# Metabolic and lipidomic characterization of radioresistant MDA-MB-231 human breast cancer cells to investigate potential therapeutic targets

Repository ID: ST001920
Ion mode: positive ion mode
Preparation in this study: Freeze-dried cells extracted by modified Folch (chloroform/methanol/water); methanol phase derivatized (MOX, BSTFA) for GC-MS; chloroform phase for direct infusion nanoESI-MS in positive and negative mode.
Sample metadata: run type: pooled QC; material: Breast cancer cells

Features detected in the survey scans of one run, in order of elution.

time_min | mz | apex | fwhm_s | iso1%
1.59 | 824.5 | 1.5e4 | 1 | -
1.59 | 750.5 | 1.4e4 | 1 | -
1.59 | 672.9 | 1.4e4 | 2 | -
1.59 | 596.3 | 1.3e4 | 2 | -
1.59 | 580.7 | 1.3e4 | 1 | -
1.59 | 1044.5 | 1.2e4 | 1 | -
1.59 | 632.7 | 1.2e4 | 3 | -
1.59 | 623.5 | 1.7e4 | 4 | -
1.59 | 896.7 | 1.5e4 | 2 | -
1.59 | 522.1 | 1.4e4 | 3 | -
1.59 | 687.0 | 1.3e4 | 1 | -
1.59 | 893.5 | 1.2e4 | 2 | -
1.59 | 791.6 | 1.1e4 | 2 | -
1.59 | 615.0 | 2.2e4 | 8 | -
1.59 | 593.2 | 2.0e4 | 2 | -
1.59 | 824.6 | 1.7e4 | 2 | -
1.59 | 679.9 | 1.6e4 | 5 | -
1.59 | 681.1 | 1.5e4 | 2 | -
1.59 | 575.9 | 1.5e4 | 9 | -
1.59 | 591.6 | 1.3e4 | 2 | -
1.59 | 703.0 | 1.3e4 | 1 | -
1.59 | 770.8 | 1.2e4 | 1 | -
1.59 | 658.8 | 1.2e4 | 2 | -
1.59 | 757.8 | 1.2e4 | 1 | -
1.59 | 643.9 | 1.1e4 | 2 | -
1.60 | 576.4 | 2.2e4 | 3 | -
1.60 | 832.0 | 2.1e4 | 8 | -
1.60 | 734.7 | 1.9e4 | 2 | -
1.60 | 590.8 | 1.9e4 | 22 | -
1.60 | 797.6 | 1.8e4 | 4 | -
1.60 | 1015.3 | 1.8e4 | 5 | -
1.60 | 625.4 | 1.7e4 | 2 | -
1.60 | 1045.2 | 1.4e4 | 1 | -
1.60 | 944.1 | 1.3e4 | 2 | 94
1.60 | 599.8 | 1.3e4 | 4 | -
1.60 | 1030.8 | 1.3e4 | 2 | -
1.60 | 688.5 | 1.3e4 | 4 | -
1.60 | 1034.4 | 1.2e4 | 2 | -
1.60 | 669.8 | 1.2e4 | 1 | -
1.60 | 1053.9 | 1.1e4 | 1 | 99
1.60 | 1118.1 | 1.1e4 | 1 | -
1.60 | 1036.6 | 2.2e4 | 19 | -
1.60 | 808.6 | 2.1e4 | 2 | -
1.60 | 831.8 | 1.9e4 | 5 | -
1.60 | 685.1 | 1.9e4 | 5 | -
1.60 | 1041.9 | 1.8e4 | 5 | 59
1.60 | 595.6 | 1.8e4 | 2 | -
1.60 | 1035.4 | 1.6e4 | 2 | -
1.60 | 1054.5 | 1.5e4 | 1 | -
1.60 | 1007.8 | 1.2e4 | 3 | -
1.60 | 670.2 | 1.2e4 | 2 | -
1.60 | 1057.1 | 1.1e4 | 2 | -
1.60 | 781.6 | 1.1e4 | 1 | -
1.60 | 579.3 | 1.9e4 | 1 | -
1.60 | 812.5 | 1.8e4 | 7 | -
1.60 | 721.8 | 1.7e4 | 1 | -
1.60 | 769.4 | 1.6e4 | 9 | -
1.60 | 584.2 | 1.2e4 | 1 | -
1.60 | 848.6 | 1.2e4 | 5 | -
1.60 | 791.6 | 1.2e4 | 2 | -
1.60 | 582.8 | 1.1e4 | 1 | -
1.60 | 768.1 | 1.9e4 | 3 | -
1.60 | 585.6 | 1.6e4 | 1 | -
1.60 | 776.0 | 1.6e4 | 6 | -
1.60 | 504.8 | 1.5e4 | 1 | -
1.60 | 1033.3 | 1.5e4 | 4 | -
1.60 | 480.7 | 1.4e4 | 4 | -
1.60 | 581.1 | 1.3e4 | 3 | -
1.60 | 601.0 | 1.3e4 | 2 | -
1.60 | 686.7 | 1.3e4 | 3 | -
1.60 | 1073.1 | 1.2e4 | 2 | -
1.60 | 1130.3 | 1.2e4 | 1 | -
1.60 | 533.4 | 1.2e4 | 1 | -
1.60 | 932.0 | 1.1e4 | 3 | -
1.61 | 824.9 | 2.1e4 | 12 | -
1.61 | 985.3 | 2.0e4 | 7 | -
1.61 | 794.5 | 1.8e4 | 9 | -
1.61 | 799.3 | 1.8e4 | 7 | -
1.61 | 1058.9 | 1.6e4 | 1 | 54
1.61 | 748.8 | 1.6e4 | 6 | -
1.61 | 735.4 | 1.4e4 | 6 | -
1.61 | 1041.3 | 1.3e4 | 5 | -
1.61 | 575.5 | 1.3e4 | 1 | -
1.61 | 1156.4 | 1.3e4 | 1 | -
1.61 | 849.6 | 1.2e4 | 1 | -
1.61 | 827.8 | 1.1e4 | 1 | -
1.61 | 732.0 | 2.1e4 | 1 | -
1.61 | 813.2 | 2.0e4 | 6 | -
1.61 | 1035.9 | 1.9e4 | 3 | -
1.61 | 1008.6 | 1.8e4 | 9 | -
1.61 | 780.4 | 1.6e4 | 7 | -
1.61 | 1020.2 | 1.4e4 | 2 | -
1.61 | 897.1 | 1.4e4 | 2 | -
1.61 | 642.8 | 1.3e4 | 10 | -
1.61 | 766.2 | 1.3e4 | 1 | -
1.61 | 920.8 | 1.3e4 | 1 | -
1.61 | 832.7 | 2.2e4 | 12 | -
1.61 | 756.4 | 1.8e4 | 3 | -
1.61 | 670.7 | 1.5e4 | 8 | -
1.61 | 566.1 | 1.4e4 | 4 | -
1.61 | 639.0 | 1.3e4 | 2 | -
1.61 | 605.9 | 1.1e4 | 1 | -
1.61 | 961.5 | 1.1e4 | 1 | -
1.61 | 768.4 | 2.4e4 | 6 | 55
1.61 | 704.5 | 2.0e4 | 8 | 65
1.61 | 791.0 | 2.0e4 | 3 | -
1.61 | 597.0 | 1.7e4 | 7 | -
1.61 | 607.7 | 1.6e4 | 2 | -
1.61 | 630.8 | 1.5e4 | 2 | -
1.61 | 790.7 | 1.5e4 | 1 | -
1.61 | 725.6 | 1.4e4 | 1 | -
1.61 | 616.0 | 1.4e4 | 3 | -
1.61 | 902.5 | 1.2e4 | 2 | -
1.61 | 1085.1 | 1.2e4 | 2 | -
1.61 | 1054.2 | 1.1e4 | 3 | -
1.61 | 505.8 | 1.1e4 | 1 | -
1.61 | 564.2 | 2.2e4 | 5 | -
1.61 | 810.6 | 2.1e4 | 6 | -
1.61 | 719.6 | 1.9e4 | 4 | -
1.61 | 1039.1 | 1.7e4 | 1 | -
1.61 | 1037.7 | 1.6e4 | 3 | -
1.61 | 1071.9 | 1.5e4 | 13 | -
1.61 | 671.3 | 1.5e4 | 6 | -
1.61 | 1169.2 | 1.5e4 | 5 | 99
1.61 | 561.3 | 1.4e4 | 1 | -
1.61 | 629.0 | 1.3e4 | 2 | -
1.61 | 676.4 | 1.1e4 | 3 | -
1.62 | 811.7 | 2.3e4 | 2 | -
1.62 | 826.1 | 1.9e4 | 4 | -
1.62 | 983.3 | 1.8e4 | 3 | -
1.62 | 774.7 | 1.6e4 | 1 | -
1.62 | 1044.0 | 1.5e4 | 2 | -
1.62 | 676.8 | 1.5e4 | 8 | -
1.62 | 705.1 | 1.4e4 | 4 | -
1.62 | 703.0 | 1.2e4 | 3 | -
1.62 | 943.8 | 1.2e4 | 1 | -
1.62 | 504.7 | 1.2e4 | 1 | -
1.62 | 629.5 | 1.1e4 | 1 | -
1.62 | 772.6 | 2.1e4 | 6 | -
1.62 | 828.5 | 1.5e4 | 3 | -
1.62 | 623.1 | 1.3e4 | 1 | -
1.62 | 793.6 | 1.3e4 | 1 | -
1.62 | 580.7 | 1.2e4 | 2 | -
1.62 | 808.7 | 1.8e4 | 3 | -
1.62 | 702.5 | 1.7e4 | 3 | -
1.62 | 721.5 | 1.6e4 | 1 | -
1.62 | 627.6 | 1.5e4 | 2 | -
1.62 | 780.5 | 1.4e4 | 1 | -
1.62 | 1156.0 | 1.3e4 | 1 | -
1.62 | 730.4 | 1.3e4 | 5 | -
1.62 | 945.3 | 1.2e4 | 1 | -
1.62 | 1070.8 | 2.1e4 | 4 | -
1.62 | 532.4 | 2.1e4 | 2 | 53
1.62 | 790.5 | 2.0e4 | 7 | -
1.62 | 1039.8 | 1.3e4 | 1 | 77
1.62 | 676.1 | 1.3e4 | 2 | -
1.62 | 566.8 | 1.3e4 | 1 | -
1.62 | 766.3 | 1.2e4 | 2 | -
1.62 | 840.2 | 1.1e4 | 2 | -
1.62 | 810.6 | 2.3e4 | 5 | -
1.62 | 625.2 | 1.8e4 | 1 | -
1.62 | 1169.3 | 1.8e4 | 10 | -
1.62 | 564.3 | 1.6e4 | 1 | -
1.62 | 797.7 | 1.5e4 | 6 | -
1.62 | 615.9 | 1.5e4 | 3 | -
1.62 | 745.1 | 1.1e4 | 2 | -
1.63 | 774.7 | 2.2e4 | 5 | -
1.63 | 832.6 | 2.1e4 | 12 | -
1.63 | 613.0 | 1.9e4 | 3 | -
1.63 | 703.5 | 1.8e4 | 8 | -
1.63 | 806.3 | 1.8e4 | 13 | -
1.63 | 537.1 | 1.6e4 | 6 | -
1.63 | 752.4 | 1.6e4 | 7 | -
1.63 | 1037.9 | 1.5e4 | 2 | -
1.63 | 600.3 | 1.5e4 | 2 | -
1.63 | 687.7 | 1.4e4 | 0 | -
1.63 | 1040.4 | 1.3e4 | 3 | -
1.63 | 731.7 | 1.1e4 | 2 | -
1.63 | 1015.3 | 1.1e4 | 1 | -
1.63 | 721.4 | 2.3e4 | 6 | 53
1.63 | 734.8 | 2.2e4 | 1 | -
1.63 | 797.0 | 2.0e4 | 8 | -
1.63 | 480.6 | 1.7e4 | 3 | -
1.63 | 522.5 | 1.7e4 | 5 | -
1.63 | 834.9 | 1.6e4 | 2 | -
1.63 | 706.8 | 1.5e4 | 1 | -
1.63 | 1026.5 | 1.4e4 | 2 | -
1.63 | 591.9 | 1.3e4 | 7 | -
1.63 | 632.7 | 1.3e4 | 3 | -
1.63 | 740.4 | 1.2e4 | 1 | -
1.63 | 583.0 | 1.2e4 | 5 | -
1.63 | 840.4 | 1.1e4 | 3 | -
1.63 | 504.6 | 2.3e4 | 4 | -
1.63 | 626.4 | 2.1e4 | 5 | -
1.63 | 1071.2 | 1.6e4 | 1 | -
1.63 | 616.9 | 1.3e4 | 4 | -
1.63 | 591.5 | 1.3e4 | 2 | -
1.63 | 1026.0 | 1.3e4 | 2 | -
1.63 | 897.6 | 1.2e4 | 3 | -
1.63 | 1037.5 | 1.2e4 | 1 | 102
1.63 | 776.5 | 1.2e4 | 2 | -
1.63 | 1144.1 | 1.2e4 | 1 | -
1.63 | 599.3 | 1.2e4 | 1 | -
1.63 | 600.7 | 1.1e4 | 3 | -
1.63 | 1081.0 | 1.1e4 | 1 | -
1.63 | 508.7 | 2.1e4 | 7 | -
1.63 | 671.5 | 2.0e4 | 3 | -
1.63 | 796.4 | 1.9e4 | 13 | -
1.63 | 626.6 | 1.9e4 | 6 | -
1.63 | 1034.4 | 1.8e4 | 12 | -
1.63 | 1168.6 | 1.7e4 | 3 | -
1.63 | 797.2 | 1.7e4 | 2 | -
1.63 | 687.4 | 1.6e4 | 5 | -
1.63 | 639.6 | 1.6e4 | 3 | -
1.63 | 825.7 | 1.5e4 | 2 | 74
1.63 | 1056.1 | 1.2e4 | 3 | -
1.63 | 958.3 | 1.1e4 | 1 | -
1.63 | 640.9 | 1.9e4 | 10 | -
1.63 | 719.9 | 1.8e4 | 1 | -
1.63 | 735.5 | 1.7e4 | 8 | -
1.63 | 613.7 | 1.6e4 | 6 | -
1.63 | 1008.2 | 1.5e4 | 2 | -
1.63 | 693.2 | 1.3e4 | 2 | -
1.63 | 754.5 | 1.3e4 | 4 | -
1.63 | 906.9 | 1.2e4 | 1 | -
1.63 | 1019.7 | 1.2e4 | 2 | -
1.63 | 756.6 | 1.2e4 | 1 | -
1.64 | 576.7 | 2.3e4 | 1 | -
1.64 | 822.6 | 2.1e4 | 10 | -
1.64 | 777.3 | 1.7e4 | 8 | -
1.64 | 757.7 | 1.6e4 | 1 | -
1.64 | 669.1 | 1.4e4 | 2 | -
1.64 | 1055.7 | 1.3e4 | 3 | -
1.64 | 828.2 | 1.2e4 | 4 | -
1.64 | 1086.7 | 1.2e4 | 3 | -
1.64 | 521.5 | 1.1e4 | 1 | -
1.64 | 832.6 | 2.4e4 | 2 | -
1.64 | 684.1 | 2.3e4 | 4 | -
1.64 | 811.5 | 1.7e4 | 7 | -
1.64 | 599.0 | 1.6e4 | 5 | -
1.64 | 622.2 | 1.5e4 | 1 | -
1.64 | 744.5 | 1.4e4 | 7 | -
1.64 | 843.5 | 1.3e4 | 4 | -
1.64 | 622.6 | 1.6e4 | 4 | -
1.64 | 813.3 | 1.4e4 | 2 | -
1.64 | 1055.3 | 1.4e4 | 1 | -
1.64 | 772.8 | 1.2e4 | 1 | -
1.64 | 1057.2 | 1.2e4 | 4 | -
1.64 | 1069.8 | 1.2e4 | 2 | -
1.64 | 1041.3 | 1.2e4 | 1 | -
1.64 | 790.1 | 2.4e4 | 10 | -
1.64 | 1036.6 | 2.1e4 | 4 | -
1.64 | 746.3 | 1.9e4 | 1 | -
1.64 | 810.9 | 1.8e4 | 2 | -
1.64 | 564.9 | 1.4e4 | 8 | -
1.64 | 675.8 | 1.4e4 | 2 | -
1.64 | 794.8 | 1.4e4 | 4 | -
1.64 | 1016.5 | 1.2e4 | 1 | -
1.64 | 590.8 | 1.8e4 | 3 | -
1.64 | 625.9 | 1.6e4 | 5 | -
1.64 | 707.6 | 1.5e4 | 10 | -
1.64 | 685.3 | 1.5e4 | 2 | -
1.64 | 522.4 | 1.4e4 | 8 | -
1.64 | 640.0 | 1.3e4 | 1 | -
1.64 | 756.5 | 1.3e4 | 3 | -
1.64 | 1030.5 | 1.2e4 | 2 | -
1.65 | 532.4 | 1.8e4 | 1 | -
1.65 | 624.5 | 1.8e4 | 6 | -
1.65 | 504.6 | 1.7e4 | 4 | -
1.65 | 795.4 | 1.5e4 | 7 | -
1.65 | 1155.5 | 1.4e4 | 3 | 68
1.65 | 485.0 | 1.3e4 | 1 | -
1.65 | 1060.4 | 1.1e4 | 2 | 102
1.65 | 792.4 | 2.3e4 | 4 | -
1.65 | 836.6 | 1.8e4 | 11 | -
1.65 | 614.2 | 1.7e4 | 2 | -
1.65 | 766.5 | 1.6e4 | 1 | -
1.65 | 1032.8 | 1.4e4 | 4 | -
1.65 | 745.5 | 1.3e4 | 1 | -
1.65 | 842.5 | 1.2e4 | 1 | -
1.65 | 647.3 | 1.1e4 | 2 | -
1.65 | 749.2 | 1.1e4 | 1 | -
1.65 | 718.5 | 2.3e4 | 6 | -
1.65 | 1035.5 | 2.2e4 | 9 | -
1.65 | 614.7 | 2.0e4 | 8 | -
1.65 | 509.0 | 1.7e4 | 1 | -
1.65 | 640.2 | 1.3e4 | 1 | -
1.65 | 731.2 | 1.3e4 | 1 | -
1.65 | 705.5 | 1.2e4 | 2 | -
1.65 | 1088.8 | 1.2e4 | 1 | -
1.65 | 764.2 | 1.1e4 | 4 | -
1.65 | 751.2 | 1.1e4 | 1 | -
1.65 | 781.4 | 1.1e4 | 1 | -
1.65 | 814.5 | 2.2e4 | 9 | -
1.65 | 823.2 | 2.1e4 | 17 | -
1.65 | 576.0 | 2.0e4 | 4 | -
1.65 | 796.4 | 2.0e4 | 16 | -
1.65 | 783.8 | 1.5e4 | 4 | -
1.65 | 630.6 | 1.4e4 | 2 | -
1.65 | 1069.3 | 1.3e4 | 4 | -
1.65 | 619.3 | 1.2e4 | 4 | -
1.65 | 1127.8 | 1.2e4 | 1 | -
1.65 | 776.3 | 1.7e4 | 7 | -
1.65 | 721.6 | 1.6e4 | 3 | -
1.65 | 623.0 | 1.5e4 | 4 | -
1.65 | 522.9 | 1.4e4 | 0 | -
1.65 | 944.0 | 1.3e4 | 3 | 82
1.65 | 807.6 | 1.3e4 | 1 | -
1.65 | 773.3 | 1.2e4 | 0 | -
1.65 | 850.8 | 1.1e4 | 1 | -
1.66 | 808.4 | 2.1e4 | 4 | -
1.66 | 564.1 | 2.0e4 | 7 | -
1.66 | 625.1 | 1.8e4 | 1 | -
1.66 | 598.9 | 1.8e4 | 3 | -
1.66 | 628.6 | 1.3e4 | 3 | -
1.66 | 629.1 | 1.2e4 | 3 | -
1.66 | 774.9 | 2.1e4 | 12 | -
1.66 | 1014.5 | 2.1e4 | 3 | -
1.66 | 809.7 | 1.9e4 | 15 | -
1.66 | 824.9 | 1.6e4 | 10 | -
1.66 | 797.3 | 1.5e4 | 2 | -
1.66 | 842.9 | 1.5e4 | 7 | -
1.66 | 643.1 | 1.3e4 | 1 | -
1.66 | 830.6 | 1.3e4 | 4 | -
1.66 | 1015.2 | 1.3e4 | 2 | -
1.66 | 1038.7 | 1.3e4 | 2 | -
1.66 | 1045.7 | 1.2e4 | 1 | -
1.66 | 686.3 | 1.9e4 | 6 | -
1.66 | 799.7 | 1.9e4 | 3 | -
1.66 | 1033.9 | 1.7e4 | 6 | -
1.66 | 790.8 | 1.6e4 | 2 | -
1.66 | 926.5 | 1.3e4 | 2 | -
1.66 | 596.6 | 1.3e4 | 5 | -
1.66 | 1059.5 | 1.1e4 | 1 | -
1.66 | 959.5 | 1.1e4 | 2 | -
1.66 | 794.7 | 2.0e4 | 9 | -
1.66 | 627.3 | 1.8e4 | 7 | -
1.66 | 632.9 | 1.8e4 | 4 | -
1.66 | 777.1 | 1.6e4 | 5 | -
1.66 | 750.2 | 1.6e4 | 6 | -
1.66 | 798.0 | 1.5e4 | 4 | -
1.66 | 1142.5 | 1.5e4 | 2 | -
1.66 | 763.7 | 1.4e4 | 7 | 78
1.66 | 1099.5 | 1.4e4 | 1 | -
1.66 | 837.5 | 1.3e4 | 2 | -
1.66 | 657.1 | 1.2e4 | 3 | -
1.66 | 535.2 | 1.2e4 | 2 | -
1.66 | 670.4 | 1.2e4 | 2 | -
1.67 | 600.3 | 1.9e4 | 2 | -
1.67 | 677.1 | 1.7e4 | 2 | -
1.67 | 608.0 | 1.6e4 | 1 | -
1.67 | 1037.4 | 1.6e4 | 9 | -
1.67 | 598.5 | 1.5e4 | 6 | -
1.67 | 769.4 | 1.5e4 | 2 | -
1.67 | 838.6 | 1.4e4 | 2 | -
1.67 | 640.3 | 1.4e4 | 2 | -
1.67 | 1072.2 | 1.4e4 | 2 | -
1.67 | 752.4 | 1.3e4 | 3 | -
1.67 | 640.6 | 1.3e4 | 1 | -
1.67 | 840.7 | 1.2e4 | 4 | -
1.67 | 586.1 | 1.2e4 | 4 | -
1.67 | 576.6 | 2.4e4 | 9 | -
1.67 | 703.4 | 1.9e4 | 9 | -
1.67 | 748.2 | 1.8e4 | 4 | -
1.67 | 680.0 | 1.8e4 | 6 | -
1.67 | 677.2 | 1.8e4 | 5 | -
1.67 | 770.5 | 1.6e4 | 5 | -
1.67 | 813.8 | 1.4e4 | 1 | -
1.67 | 656.7 | 1.3e4 | 2 | -
1.67 | 835.9 | 1.3e4 | 8 | -
1.67 | 615.4 | 1.3e4 | 1 | -
1.67 | 648.5 | 1.3e4 | 4 | -
1.67 | 844.0 | 1.2e4 | 1 | -
1.67 | 599.5 | 1.2e4 | 4 | -
1.67 | 629.3 | 1.1e4 | 2 | -
1.67 | 983.1 | 1.1e4 | 2 | -
1.67 | 688.8 | 1.1e4 | 1 | -
1.67 | 1040.7 | 1.1e4 | 2 | -
1.67 | 849.5 | 1.1e4 | 2 | 85
1.67 | 790.1 | 2.0e4 | 3 | -
1.67 | 537.2 | 1.9e4 | 4 | 55
1.67 | 631.2 | 1.8e4 | 3 | -
1.67 | 533.2 | 1.5e4 | 2 | -
1.67 | 1042.6 | 1.4e4 | 3 | -
1.67 | 757.7 | 1.3e4 | 1 | -
1.67 | 730.5 | 1.3e4 | 7 | -
1.67 | 702.4 | 1.2e4 | 2 | -
1.67 | 613.0 | 2.4e4 | 12 | -
1.67 | 622.7 | 1.7e4 | 4 | -
1.67 | 591.2 | 1.7e4 | 11 | -
1.67 | 522.6 | 1.7e4 | 1 | -
1.67 | 679.7 | 1.7e4 | 2 | -
1.67 | 692.4 | 1.6e4 | 5 | 64
1.67 | 780.5 | 1.2e4 | 5 | -
1.67 | 841.8 | 1.2e4 | 2 | -
1.67 | 1168.9 | 1.2e4 | 2 | -
1.67 | 810.4 | 2.2e4 | 3 | -
1.67 | 600.8 | 1.7e4 | 4 | -
1.67 | 705.2 | 1.5e4 | 2 | -
1.67 | 826.4 | 1.4e4 | 2 | 80
